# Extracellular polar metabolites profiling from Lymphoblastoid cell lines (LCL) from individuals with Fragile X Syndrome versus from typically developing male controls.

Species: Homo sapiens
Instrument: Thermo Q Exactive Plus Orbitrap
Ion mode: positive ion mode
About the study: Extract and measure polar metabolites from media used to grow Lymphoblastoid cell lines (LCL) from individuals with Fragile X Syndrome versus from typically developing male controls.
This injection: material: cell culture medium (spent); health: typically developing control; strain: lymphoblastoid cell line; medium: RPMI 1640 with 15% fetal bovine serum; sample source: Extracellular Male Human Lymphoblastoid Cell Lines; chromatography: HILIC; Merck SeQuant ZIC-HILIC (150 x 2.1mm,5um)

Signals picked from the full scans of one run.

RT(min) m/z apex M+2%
0.98 111.096 3.1e4 -
0.98 122.060 3.0e4 -
0.98 187.098 2.5e4 -
1.00 206.139 3.0e4 -
1.03 169.072 2.7e4 -
1.03 204.124 2.5e4 -
1.03 71.069 2.4e4 -
1.05 127.050 2.9e4 -
1.07 134.096 3.0e4 -
1.07 117.960 3.0e4 -
1.07 296.045 2.6e4 -
1.07 107.071 2.1e4 -
1.07 343.295 2.1e4 -
1.10 149.096 2.7e4 -
1.12 286.237 2.6e4 -
1.12 686.200 2.5e4 -
1.12 206.067 2.4e4 -
1.12 150.112 2.1e4 -
1.15 215.175 3.5e4 -
1.15 99.067 3.0e4 -
1.15 227.175 2.9e4 -
1.17 85.076 2.9e5 -
1.17 103.087 1.2e5 -
1.17 680.479 2.9e4 -
1.17 365.206 2.3e4 -
1.17 192.175 2.2e4 -
1.20 131.081 3.8e4 -
1.20 152.107 3.5e4 -
1.20 180.113 3.4e4 -
1.20 206.103 2.9e4 -
1.20 127.098 2.8e4 -
1.20 217.104 2.7e4 -
1.20 198.124 2.2e4 -
1.20 768.574 2.0e4 -
1.22 100.112 4.5e5 -
1.22 95.061 3.2e5 -
1.22 169.108 3.0e4 -
1.22 172.146 2.3e4 -
1.24 184.108 3.1e4 -
1.24 150.991 3.0e4 -
